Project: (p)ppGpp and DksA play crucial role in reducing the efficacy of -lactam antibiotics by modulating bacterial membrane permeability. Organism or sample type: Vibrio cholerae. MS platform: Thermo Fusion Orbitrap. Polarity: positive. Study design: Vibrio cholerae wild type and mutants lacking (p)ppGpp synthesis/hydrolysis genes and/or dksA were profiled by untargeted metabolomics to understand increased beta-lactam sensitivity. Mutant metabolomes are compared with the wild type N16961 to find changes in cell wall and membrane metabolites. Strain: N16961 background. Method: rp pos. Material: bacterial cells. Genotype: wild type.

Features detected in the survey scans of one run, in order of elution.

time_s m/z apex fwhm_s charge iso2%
718 88.991 4.7e4 44 - -
718 341.815 3.7e4 26 2 -
718 177.007 3.4e4 44 - -
718 285.191 3.3e4 67 - -
718 140.032 2.6e4 51 - -
718 345.195 2.1e4 48 - -
718 138.989 1.9e4 41 - -
718 467.744 1.4e4 28 3 -
718 252.961 1.3e4 26 - -
718 175.036 1.3e4 78 - -
718 232.928 9.4e3 21 - -
718 165.089 8.1e3 53 - -
720 158.963 4.0e4 39 - -
720 161.094 3.8e4 186 - -
720 151.045 2.5e4 78 - -
720 176.974 2.4e4 35 - -
720 113.019 2.3e4 55 - -
720 80.948 2.1e4 41 - -
720 88.953 1.9e4 42 - -
720 217.038 1.4e4 37 - -
720 118.982 1.3e4 46 - -
720 107.967 1.1e4 48 - -
720 212.053 1.1e4 35 - -
720 253.216 9.4e3 16 - -
720 220.935 9.2e3 25 - -
720 164.947 8.7e3 21 - -
720 130.924 7.1e3 14 - -
722 174.976 3.1e4 35 - -
722 219.028 1.9e4 37 - -
722 398.242 1.7e4 42 - -
722 317.127 1.4e4 41 - -
722 131.002 1.1e4 32 - -
722 186.118 8.6e3 18 - -
722 306.243 7.9e3 9 - -
722 206.067 7.5e3 53 - -
722 149.953 6.8e3 11 - -
722 177.981 6.2e3 9 - -
723 325.135 1.0e4 30 - -
723 161.970 7.5e3 12 - -
725 160.960 2.5e4 35 - -
725 256.079 2.1e4 49 - -
725 298.954 2.0e4 28 3 -
725 205.012 1.7e4 50 - -
725 239.089 7.2e3 37 - -
727 139.055 1.9e4 41 - -
727 193.120 1.5e4 46 - -
727 162.959 1.4e4 41 - -
727 325.178 1.1e4 53 - -
727 237.146 9.8e3 30 - -
727 224.966 9.0e3 26 - -
727 121.989 8.8e3 30 - -
727 90.977 8.3e3 18 - -
727 311.256 8.2e3 28 - -
727 187.001 6.8e3 21 - -
727 133.959 6.6e3 76 - -
729 255.172 3.0e4 57 - -
729 376.260 2.3e4 42 - -
729 313.214 2.3e4 37 - -
729 271.033 1.0e4 30 - -
729 192.008 9.7e3 44 - -
729 394.347 8.1e3 39 - -
729 181.084 6.9e3 58 - -
729 428.382 6.3e3 21 - -
729 116.107 5.7e3 9 - -
729 129.053 5.2e3 51 - -
730 299.198 1.6e4 35 - -
732 241.205 1.3e4 28 - -
734 213.001 1.5e4 39 - -
734 255.136 9.8e3 37 - -
734 256.176 6.5e3 16 - -
734 158.081 6.3e3 16 - -
734 157.978 5.5e3 18 - -
736 141.091 1.6e4 18 - -
736 175.988 9.5e3 46 - -
736 112.076 5.8e3 14 - -
738 183.101 1.2e4 37 - -
738 107.028 9.2e3 46 - -
738 317.115 8.4e3 14 - -
738 143.082 7.0e3 43 - -
738 195.100 6.5e3 18 - -
738 268.922 5.6e3 19 - -
739 267.232 6.9e3 35 - -
739 117.074 5.5e3 18 - -
739 191.164 4.8e3 16 - -
741 135.023 4.0e4 50 - -
741 172.979 2.3e4 12 - -
741 159.982 1.5e4 48 - -
741 179.104 7.8e3 32 - -
741 305.190 6.6e3 28 - -
741 139.050 6.4e3 34 - -
741 194.147 6.0e3 16 - -
741 158.003 4.9e3 32 - -
743 479.144 7.1e3 55 - -
743 151.006 6.9e3 19 - -
743 130.131 5.9e3 14 - -
743 313.199 5.2e3 21 - -
746 234.946 1.0e4 57 - -
746 468.102 7.2e3 105 - -
746 136.076 6.9e3 7 - -
746 262.983 6.1e3 14 - -
746 201.112 5.5e3 12 - -
748 150.006 2.0e4 55 - -
748 185.006 8.5e3 94 - -
748 231.011 7.1e3 9 - -
748 226.097 5.5e3 25 - -
748 138.054 5.2e3 34 - -
748 318.144 4.6e3 20 - -
750 224.956 6.1e3 21 - -
750 134.063 5.7e3 21 - -
750 217.143 5.3e3 14 - -
750 139.953 4.7e3 20 - -
752 217.032 1.1e4 50 - -
752 195.100 6.5e3 34 - -
752 126.042 5.2e3 14 - -
752 521.136 5.1e3 11 - -
753 129.054 8.6e3 43 - -
753 301.237 6.7e3 66 - -
753 594.159 6.1e3 14 - -
755 141.091 1.7e4 19 - -
755 267.196 7.0e3 20 - -
755 136.105 6.9e3 68 - -
755 103.007 5.7e3 11 - -
755 88.039 5.3e3 9 - -
755 110.105 4.8e3 16 - -
757 142.086 6.1e3 53 - -
759 161.081 5.2e3 44 - -
759 153.054 4.8e3 35 - -
761 478.146 1.0e4 96 - -
761 179.106 5.9e3 39 - -
761 163.075 4.7e3 14 - -
762 194.147 6.7e3 55 - -
762 243.232 5.9e3 25 - -
768 255.196 8.2e3 85 - -
768 117.074 5.4e3 11 - -
769 203.107 6.8e3 53 - -
769 185.081 6.5e3 46 - -
769 191.179 5.6e3 28 - -
771 165.091 1.8e4 23 - -
771 183.101 1.2e4 27 - -
771 265.216 6.4e3 14 - -
771 175.148 5.2e3 18 - -
771 229.142 5.1e3 20 - -
771 252.189 5.0e3 16 - -
771 236.209 4.5e3 11 - -
773 149.997 2.3e4 94 - -
773 141.091 2.0e4 35 - -
773 251.201 6.3e3 34 - -
773 270.251 6.0e3 11 - -
775 223.097 6.9e3 66 - -
775 111.055 4.6e3 11 - -
777 329.005 6.6e3 41 - -
777 143.959 5.7e3 14 - -
777 251.237 4.6e3 18 - -
778 280.097 7.1e3 73 - -
778 215.201 5.4e3 25 - -
780 116.017 7.4e3 98 - -
780 172.992 6.7e3 9 - -
780 115.087 6.1e3 64 - -
780 289.237 5.9e3 35 - -
782 133.966 7.5e3 91 - -
782 83.049 5.5e3 14 - -
782 279.272 5.1e3 27 - -
784 183.101 1.3e4 21 - -
784 594.159 6.4e3 39 - -
784 168.980 5.7e3 14 - -
785 115.037 6.4e3 39 - -
785 158.126 5.4e3 37 - -
787 111.055 5.7e3 41 - -
789 165.139 6.8e3 39 - -
789 139.050 6.4e3 34 - -
791 117.971 6.3e3 41 - -
791 218.183 5.6e3 11 - -
791 239.237 5.5e3 18 - -
791 226.159 5.3e3 11 - -
793 267.196 5.6e3 32 - -
796 141.091 2.0e4 11 - -
796 129.055 1.1e4 23 - -
796 117.074 5.7e3 32 - -
796 98.060 4.8e3 11 - -
796 272.230 4.8e3 39 - -
798 95.060 6.1e3 18 - -
798 163.075 6.0e3 23 - -
800 242.220 7.5e3 59 - -
800 279.272 6.1e3 18 - -
800 128.115 5.7e3 16 - -
800 220.178 5.7e3 22 - -
800 174.076 5.2e3 18 - -
800 165.024 4.0e3 27 - -
802 394.347 7.1e3 62 - -
803 372.106 2.4e4 29 - -
803 165.091 2.3e4 29 - -
803 237.185 7.9e3 107 - -
803 181.085 5.8e3 29 - -
803 313.214 5.4e3 16 - -
803 221.117 4.9e3 32 - -
805 175.097 6.6e3 18 - -
807 141.091 1.8e4 11 - -
807 521.136 7.0e3 21 - -
807 81.053 4.9e3 18 - -
807 289.237 4.3e3 7 - -
